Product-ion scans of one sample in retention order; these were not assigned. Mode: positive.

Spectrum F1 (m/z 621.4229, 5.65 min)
74.0971(1000),147.1857(98),166.9470(46),183.1622(567),185.1596(122),217.7888(198)
303.3189(54),481.1117(41),579.7649(43)

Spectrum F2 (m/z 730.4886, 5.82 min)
74.0971(1000),75.0443(32),121.9728(46),147.1854(127),183.1625(933),185.1595(170)
220.9399(35),292.2291(47),303.3418(50)

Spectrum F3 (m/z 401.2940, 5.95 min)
57.0706(34),74.0971(1000),75.1001(25),81.0706(27),175.1133(27),183.1622(128)
249.1298(26),249.1592(29),299.8637(24),303.3398(29),341.1386(25),355.1938(30)

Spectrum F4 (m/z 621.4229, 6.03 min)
57.0707(31),74.0971(1000),121.0939(31),147.1858(70),183.1630(178),348.2315(40)

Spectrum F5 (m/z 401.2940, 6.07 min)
56.0651(20),74.0970(1000),75.1003(42),94.1116(21),121.1004(22),133.1018(30)
157.1009(36),183.1621(102),217.8921(114),249.3162(24),303.3350(38),337.1404(25)
337.1824(24),379.2796(25)

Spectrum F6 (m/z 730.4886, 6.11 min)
74.0970(1000),122.9375(40),147.1862(75),183.1623(515),185.1589(116),303.3237(73)
377.2013(43),434.2726(43),553.9688(43),652.6265(50),656.1707(44)

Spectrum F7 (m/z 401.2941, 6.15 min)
57.0705(27),74.0970(1000),91.9958(25),95.0496(27),131.0858(22),147.1861(40)
157.1011(22),161.0957(20),183.1621(125),217.9074(105),235.8028(24),303.3310(32)

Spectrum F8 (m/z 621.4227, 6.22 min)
57.0705(26),74.0970(1000),147.1858(90),183.1623(430),185.1595(95),303.3167(31)
491.2456(25)

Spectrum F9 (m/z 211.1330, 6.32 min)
69.0704(95),71.0498(193),95.0860(110),107.0861(85),111.0443(171),123.0807(1000)
125.0962(134),127.0751(93),141.0909(73),151.1119(186),153.0912(725),165.1274(105)
193.1223(130),211.1319(902)

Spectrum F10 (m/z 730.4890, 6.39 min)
74.0970(1000),147.1858(123),164.9174(41),183.1624(886),185.1595(188),202.0430(43)
218.0783(202),283.2299(39),292.2273(49),481.2149(38),522.6488(40),546.0361(39)
554.4473(48),583.6187(41)

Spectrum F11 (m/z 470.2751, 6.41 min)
57.0708(102),74.0970(1000),90.0342(22),186.7807(22),200.8549(25),216.9383(70)
218.0172(118),230.9423(170),303.3374(29),328.1540(24),387.3817(22),445.9815(23)

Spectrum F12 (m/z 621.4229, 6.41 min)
74.0970(1000),110.9129(32),147.1854(97),183.1619(429),185.1585(105),189.0596(31)
205.2403(43),221.9539(74),236.1198(32),303.3268(36),314.8593(35),355.0371(34)

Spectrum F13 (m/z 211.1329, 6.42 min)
71.0499(185),81.0706(105),95.0861(197),107.0855(133),111.0445(176),123.0807(1000)
125.0964(167),151.1122(215),153.0912(838),165.1273(156),183.1167(109),193.1227(140)
193.1590(102),211.1316(930)

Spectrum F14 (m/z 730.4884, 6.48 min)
74.0970(852),147.1857(138),183.1624(1000),185.1597(166),193.8393(34),218.0531(185)
292.2270(56),303.3436(39),629.1553(40)

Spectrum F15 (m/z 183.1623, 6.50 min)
56.9430(26),57.0706(83),72.9378(83),74.0970(1000),90.9482(48),113.9639(271)
118.9676(32),131.9743(115),137.0960(26),141.9587(33),155.9746(40),159.9457(28)
159.9693(75),168.0930(25)

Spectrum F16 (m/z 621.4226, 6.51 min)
74.0970(1000),147.1852(61),183.1623(439),185.1592(96),251.7475(46),303.3158(81)

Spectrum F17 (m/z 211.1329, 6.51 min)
71.0498(147),81.0705(133),95.0859(145),111.0443(213),123.0808(1000),125.0964(220)
151.0755(117),151.1118(211),153.0911(669),165.1277(159),169.1014(107),193.1226(116)
193.1589(141),211.1311(854)

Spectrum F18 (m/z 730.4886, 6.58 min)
57.0704(31),74.0971(1000),81.9099(28),97.0599(30),147.1857(139),183.1625(842)
185.1594(194),218.0377(90),218.0645(99),303.3154(55),303.3514(35),311.6917(36)
356.3254(32)

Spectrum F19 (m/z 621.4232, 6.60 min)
74.0971(1000),130.9502(43),147.1853(99),183.1625(516),185.1596(132),221.9451(82)
250.1801(36),290.1491(38),484.0391(38),492.5042(40)

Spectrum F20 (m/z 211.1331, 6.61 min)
69.0706(118),71.0498(152),95.0860(188),105.0702(127),111.0445(188),123.0807(1000)
123.1172(159),125.0962(142),151.1120(166),153.0911(735),165.1271(149),193.1227(246)
193.1594(175),211.1308(803)

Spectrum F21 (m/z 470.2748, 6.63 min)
52.0314(44),53.0561(24),54.9040(22),57.0707(80),74.0970(1000),79.0186(38)
90.0348(30),94.0420(51),216.9378(121),220.9454(50),224.1847(34),230.9413(336)
252.8031(30)

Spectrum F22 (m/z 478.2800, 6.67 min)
57.0706(114),74.0971(1000),217.7761(178),303.3284(59)

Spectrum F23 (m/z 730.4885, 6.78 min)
74.0970(1000),147.1857(127),183.1623(807),185.1591(182),219.1377(103),247.8426(28)
292.2271(44),294.2255(31),394.9236(27),635.7305(29)

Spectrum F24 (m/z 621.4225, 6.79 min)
68.9728(37),74.0970(1000),75.1004(43),80.0406(40),131.0858(41),147.1860(58)
183.1622(411),185.1585(83),352.8825(44),404.2368(41),490.3089(48),504.2108(49)

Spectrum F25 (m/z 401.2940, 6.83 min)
74.0970(1000),147.1860(38),183.1625(105),224.2580(23),287.0067(42),288.0073(89)
303.3342(24)

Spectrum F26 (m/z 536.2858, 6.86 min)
55.0586(28),57.0706(100),57.8980(28),74.0971(1000),134.9069(29),153.0105(27)
218.9459(105),247.0411(28),303.3400(29),446.9906(29),471.7652(31)

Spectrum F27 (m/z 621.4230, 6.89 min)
65.0769(27),72.9534(26),74.0971(1000),80.1073(24),147.1857(91),172.7975(27)
183.1624(378),185.1595(84),303.3442(28),551.0267(25)

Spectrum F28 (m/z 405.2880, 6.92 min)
57.0709(49),61.9315(52),74.0971(1000),75.1001(60),83.0496(47),183.1628(60)
185.1589(103),303.3316(61)

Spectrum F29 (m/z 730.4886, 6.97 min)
57.0704(47),74.0971(894),100.0411(38),147.1854(113),183.1624(1000),185.1593(179)
218.9427(120),303.3258(66),324.0409(39),403.2903(67),558.0837(43)

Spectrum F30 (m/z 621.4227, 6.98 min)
74.0971(1000),147.1859(90),171.9298(25),175.9582(21),183.1624(509),185.1596(141)
187.1090(20),287.8584(26),303.3185(37)

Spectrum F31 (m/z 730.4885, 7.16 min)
74.0970(1000),95.8547(25),147.1858(97),183.1623(696),185.1594(129),218.0654(131)
246.0944(24),266.8076(25),364.9654(24),401.2923(27)

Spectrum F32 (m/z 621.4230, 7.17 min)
74.0970(1000),78.0284(21),126.9922(21),147.1855(60),183.1622(421),185.1591(118)
223.1057(36)

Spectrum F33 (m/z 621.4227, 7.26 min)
74.0970(1000),147.1858(111),183.1624(464),185.1607(98)

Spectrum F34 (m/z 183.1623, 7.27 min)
56.9429(28),57.0706(71),72.9378(85),74.0970(1000),81.0705(27),90.9481(31)
95.0857(26),113.9640(212),118.9676(48),131.9747(112),141.9587(43),155.9749(45)
159.9449(21),159.9695(54)

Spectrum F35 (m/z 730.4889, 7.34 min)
74.0971(1000),147.1855(125),183.1624(817),185.1595(176),218.8149(68),292.2294(40)
294.2274(50),303.3158(26),568.4355(23),597.8389(25)

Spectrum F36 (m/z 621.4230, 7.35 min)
58.9874(25),74.0970(1000),147.1853(75),183.1625(607),185.1591(142),206.0176(23)
219.9196(72),270.0837(22),562.9908(27)

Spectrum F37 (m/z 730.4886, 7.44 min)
74.0971(1000),86.0441(20),147.1853(136),183.1625(883),185.1590(157),218.1070(87)
218.1330(41),292.2272(51),303.3190(37),403.2939(24),404.3934(27),442.7805(21)

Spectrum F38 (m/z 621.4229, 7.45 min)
74.0970(1000),147.1856(86),183.1624(441),185.1591(107),422.7228(24)

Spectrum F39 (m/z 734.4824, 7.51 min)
51.9397(52),74.0970(1000),89.9326(56),147.1857(121),183.1625(466),185.1597(472)
218.0967(322),220.1371(72),227.0873(60),303.3213(105),340.1795(64),391.9009(65)
403.8107(75)

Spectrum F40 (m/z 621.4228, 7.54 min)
74.0971(1000),147.1853(82),159.8612(20),183.1624(460),185.1592(120)

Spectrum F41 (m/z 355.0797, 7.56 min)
62.9825(110),73.0474(77),74.0972(91),91.0582(108),95.0859(70),116.9924(51)
132.9871(64),159.1170(48),198.9645(457),217.9426(219),242.9545(1000),285.0096(112)
303.3302(99),355.0789(634)

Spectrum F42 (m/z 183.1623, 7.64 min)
56.9431(32),57.0706(78),72.9378(84),74.0970(1000),81.0705(31),90.9482(35)
95.0860(42),113.9639(212),118.9678(50),123.1169(48),131.9744(111),141.9586(33)
155.9753(37),159.9692(66)

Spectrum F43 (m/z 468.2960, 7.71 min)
57.0706(80),74.0971(1000),123.8372(45),138.0426(35),182.1760(38),217.0991(103)
217.1246(147),261.8302(39),303.3166(75),353.2468(40)

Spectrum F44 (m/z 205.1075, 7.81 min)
93.0702(26),107.0860(23),131.0859(36),137.0086(72),145.1012(48),153.0035(213)
155.0189(241),159.1178(36),171.0139(1000),173.0969(26),179.0558(38),187.1120(46)
194.0297(72),197.0658(255)

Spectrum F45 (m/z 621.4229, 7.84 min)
74.0970(1000),147.1853(88),183.1623(501),185.1595(119),303.3395(38)

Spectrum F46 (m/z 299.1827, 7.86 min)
59.0876(45),71.0819(52),79.0843(49),136.9465(53),197.1336(47),211.1485(58)
216.8309(235),216.8573(166),218.8475(54),253.1218(63),257.8757(58),299.1841(1000)

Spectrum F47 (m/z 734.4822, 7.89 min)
74.0970(1000),141.0441(53),147.1863(125),183.1621(498),185.1590(489),218.0618(233)
303.3242(69),342.2000(52)

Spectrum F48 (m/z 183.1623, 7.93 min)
56.9429(35),57.0706(94),72.9377(94),74.0970(1000),90.9482(42),95.0859(31)
97.9692(27),113.9640(204),118.9676(54),131.9744(102),141.9587(44),155.9746(40)
159.9451(30),159.9694(69)

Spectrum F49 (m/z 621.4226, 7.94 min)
57.0703(21),74.0970(1000),75.1002(24),147.1854(93),183.1623(399),185.1592(108)
224.2562(27)

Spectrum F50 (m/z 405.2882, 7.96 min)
74.0971(1000),76.0452(44),168.8073(44),185.1592(88),284.9723(52),303.3238(57)
387.1729(49)

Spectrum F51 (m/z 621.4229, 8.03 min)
74.0971(1000),115.0170(30),117.1121(30),147.1854(89),183.1624(482),185.1599(139)
223.0845(37),223.1056(31),231.9497(28),260.9717(28),286.9247(28),430.5288(29)

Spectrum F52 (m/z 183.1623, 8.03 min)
56.9430(46),57.0705(90),72.9378(85),74.0971(1000),90.9482(39),97.9693(28)
102.9486(28),113.9640(235),118.9677(42),123.1173(25),131.9746(102),141.9590(25)
155.9745(42),159.9696(67)

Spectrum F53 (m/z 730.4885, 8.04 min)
74.0970(978),147.1858(119),183.1623(1000),185.1582(143),216.9634(214),292.2277(47)
303.3223(45)

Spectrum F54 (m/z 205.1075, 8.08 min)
99.0576(21),107.0858(21),117.1166(23),137.0082(55),145.1010(25),153.0034(222)
155.0188(232),159.1169(39),171.0140(1000),178.0348(26),179.0540(31),187.1114(32)
194.0294(45),197.0661(248)

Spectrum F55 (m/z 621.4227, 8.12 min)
61.9051(24),72.9165(26),74.0970(1000),147.1859(84),183.1623(505),185.1594(136)
218.1838(51),218.2080(101),239.1683(30),303.3102(32)

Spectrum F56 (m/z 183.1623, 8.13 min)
57.0706(105),72.9378(106),74.0970(1000),81.0703(32),90.9481(50),95.0861(39)
113.9640(212),118.9677(50),131.9746(97),137.1326(40),141.9592(42),155.9747(30)
159.9697(58),165.1274(32)

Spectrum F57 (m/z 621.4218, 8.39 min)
69.0451(34),74.0970(1000),147.1856(96),183.1622(583),185.1591(138),218.9292(62)
246.0530(24),331.0306(24),564.8776(21),603.7430(20),621.4182(625)

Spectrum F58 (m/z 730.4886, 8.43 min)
74.0970(1000),89.8951(36),123.0756(40),147.1858(117),183.1623(743),185.1599(136)
292.2265(59),303.3173(83),303.3497(53),501.2809(50),563.3664(43)

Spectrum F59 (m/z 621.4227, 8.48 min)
74.0970(1000),147.1861(70),183.1624(365),185.1592(85),218.7438(69),621.4173(105)

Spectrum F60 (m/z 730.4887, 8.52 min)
58.9890(20),72.0524(23),74.0970(1000),147.1861(160),183.1623(830),185.1592(147)
218.0636(93),297.1472(25),299.1935(26),342.8897(20),500.2328(22)

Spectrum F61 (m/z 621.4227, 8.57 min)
74.0970(1000),147.1860(86),183.1623(544),185.1595(125),216.8415(114),303.3463(31)
621.4163(75)

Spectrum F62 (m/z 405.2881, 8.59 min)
74.0970(1000),75.1003(63),127.0487(40),183.1613(55),185.1588(110),206.9150(41)
216.8150(100),216.8414(191),303.3181(72)

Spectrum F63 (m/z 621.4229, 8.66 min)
54.9495(23),74.0971(1000),147.1859(115),175.1721(20),183.1624(671),185.1592(182)
222.8986(39),230.7494(23),303.3213(23),388.3586(24),561.7900(21),608.1950(20)
621.4165(52)

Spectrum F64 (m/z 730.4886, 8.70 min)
74.0971(1000),147.1856(162),183.1624(901),185.1594(167),292.2295(42),294.2270(27)
389.6696(24),401.2956(40)

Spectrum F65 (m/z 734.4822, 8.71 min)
72.9361(44),74.0970(1000),129.1378(60),147.1862(82),183.1620(420),185.1594(505)
221.8210(73),412.2054(50),418.1660(60),537.2986(63)

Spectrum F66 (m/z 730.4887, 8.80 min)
74.0971(1000),147.1856(137),183.1624(966),185.1596(178),292.2290(56),303.3356(57)
401.2947(33)

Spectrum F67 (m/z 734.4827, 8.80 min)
53.0445(55),74.0970(1000),78.0751(58),147.1850(79),183.1626(509),185.1601(425)
198.2531(53),224.2403(67),235.1783(68),434.4987(63)

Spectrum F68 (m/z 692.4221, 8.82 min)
57.0705(103),74.0970(1000),75.1084(27),88.8601(26),91.0946(29),138.0394(25)
141.8184(26),218.0074(59),218.0330(105),303.3145(48),554.7997(33),577.2419(35)

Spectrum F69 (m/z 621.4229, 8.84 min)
74.0970(1000),147.1857(73),183.1623(435),185.1587(101),222.9126(21)

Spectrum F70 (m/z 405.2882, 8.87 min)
74.0971(1000),79.0909(42),107.9364(47),151.1544(43),185.1594(50),235.9842(56)
303.3283(88)

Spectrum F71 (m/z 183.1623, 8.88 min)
56.9429(36),57.0706(117),69.0706(30),72.9378(99),74.0971(1000),81.0705(39)
90.9482(38),95.0861(45),113.9640(255),118.9677(81),131.9744(110),137.1328(32)
141.9586(39),159.9692(63)

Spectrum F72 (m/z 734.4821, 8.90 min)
74.0971(1000),75.1004(71),147.1856(165),183.1625(524),185.1593(492),294.2217(95)

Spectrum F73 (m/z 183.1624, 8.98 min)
56.9428(21),57.0706(103),72.9377(91),74.0970(1000),81.0704(27),90.9481(41)
95.0859(33),113.9641(229),118.9676(71),131.9744(119),141.9579(35),148.9765(26)
155.9745(43),159.9688(65)

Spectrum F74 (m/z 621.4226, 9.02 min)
74.0970(1000),147.1851(103),183.1623(666),185.1596(172),268.0058(24),440.4383(22)
505.5391(25),621.4208(24)

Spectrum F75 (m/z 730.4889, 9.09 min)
74.0970(875),118.1564(24),147.1857(134),183.1624(1000),185.1590(184),221.1494(48)
292.2289(41),294.2261(33),447.1340(22),624.9007(25),719.5962(22)

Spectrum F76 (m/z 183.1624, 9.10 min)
56.9428(41),57.0706(101),72.9377(80),74.0971(925),90.9483(38),95.0858(40)
105.0339(1000),113.9640(238),118.9680(93),131.9743(106),141.9585(45),141.9835(30)
155.9746(43),159.9689(71)

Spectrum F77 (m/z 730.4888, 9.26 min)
66.0581(37),74.0971(1000),78.1139(37),147.1856(118),183.1625(730),185.1589(123)
218.1716(166),303.3248(50),326.9397(39),401.2928(36),432.4727(33),619.3655(39)

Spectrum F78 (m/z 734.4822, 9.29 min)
74.0970(1000),147.1857(150),157.9702(39),183.1623(571),185.1591(434),199.8626(39)
224.2333(67),303.3332(40),378.1726(39),403.2898(50)

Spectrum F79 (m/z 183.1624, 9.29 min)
56.9429(56),57.0706(128),72.9378(105),74.0970(1000),90.9482(44),95.0859(42)
105.0339(167),113.9640(239),118.9676(150),131.9745(121),141.9829(43),155.9743(49)
159.9693(71),177.9565(46)

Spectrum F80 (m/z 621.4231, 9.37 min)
74.0971(1000),147.1859(99),183.1625(465),185.1593(113),220.1805(51),303.3257(32)
366.1586(21)

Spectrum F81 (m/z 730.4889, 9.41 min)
57.0706(20),74.0971(1000),147.1856(140),183.1624(858),185.1593(164),292.2294(21)
401.2897(22)

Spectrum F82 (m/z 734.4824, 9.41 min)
59.0498(110),74.0971(1000),147.1858(117),183.1625(479),185.1595(370),224.2210(71)
615.1307(40),626.3527(39),679.8717(36)

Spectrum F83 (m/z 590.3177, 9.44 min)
57.0706(75),74.0970(1000),129.9335(58),145.1390(56),155.0315(64),218.1969(111)
218.2217(171),303.3110(62),406.4516(57),504.5467(75)

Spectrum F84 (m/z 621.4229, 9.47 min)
74.0971(1000),147.1854(114),183.1624(612),185.1597(163)

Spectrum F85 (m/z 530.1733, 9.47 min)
57.0703(21),58.9066(40),73.0474(435),74.0971(249),91.0579(537),114.0736(59)
326.9665(64),344.9763(977),367.9910(45),399.0057(37),415.0371(194),530.1727(1000)

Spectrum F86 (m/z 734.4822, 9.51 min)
74.0971(1000),147.1855(144),183.1624(572),185.1598(517),303.3322(69),419.0614(44)
693.7391(49)

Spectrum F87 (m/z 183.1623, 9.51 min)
56.9429(34),57.0705(106),72.9377(87),74.0971(1000),90.9480(50),95.0860(38)
105.0340(111),109.1012(37),113.9641(282),118.9678(235),131.9744(112),141.9834(94)
155.9743(46),177.9561(34)

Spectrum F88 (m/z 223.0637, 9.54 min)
53.9697(381),57.0706(513),69.0704(752),77.9271(396),83.0858(530),93.0701(864)
95.0857(479),107.0858(921),109.1020(703),121.1013(1000),123.0811(925),123.1170(547)
195.1162(656),209.0132(470)

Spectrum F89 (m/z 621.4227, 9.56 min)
57.0706(26),74.0971(1000),147.1855(86),183.1624(391),185.1601(102),621.4150(25)

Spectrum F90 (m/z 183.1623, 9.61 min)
57.0706(72),72.9377(54),74.0971(1000),81.0702(25),90.9484(29),95.0860(25)
105.0339(74),113.9640(171),118.9676(175),131.9743(64),141.9591(47),141.9834(68)
155.9745(42),159.9695(40)

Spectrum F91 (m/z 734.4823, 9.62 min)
74.0970(1000),147.1859(83),183.1621(491),185.1589(386),219.2120(176),403.1752(50)
565.8679(61),628.6962(56)

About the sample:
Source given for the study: environmental samples
Instrument: Q Exactive HF
Preparation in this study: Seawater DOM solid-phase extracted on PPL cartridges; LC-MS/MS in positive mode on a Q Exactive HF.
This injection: extract: PPL solid-phase extraction; method: LC-MS/MS positive mode, Q Exactive HF; setting: incubation experiment E1; material: seawater dissolved organic matter
Study: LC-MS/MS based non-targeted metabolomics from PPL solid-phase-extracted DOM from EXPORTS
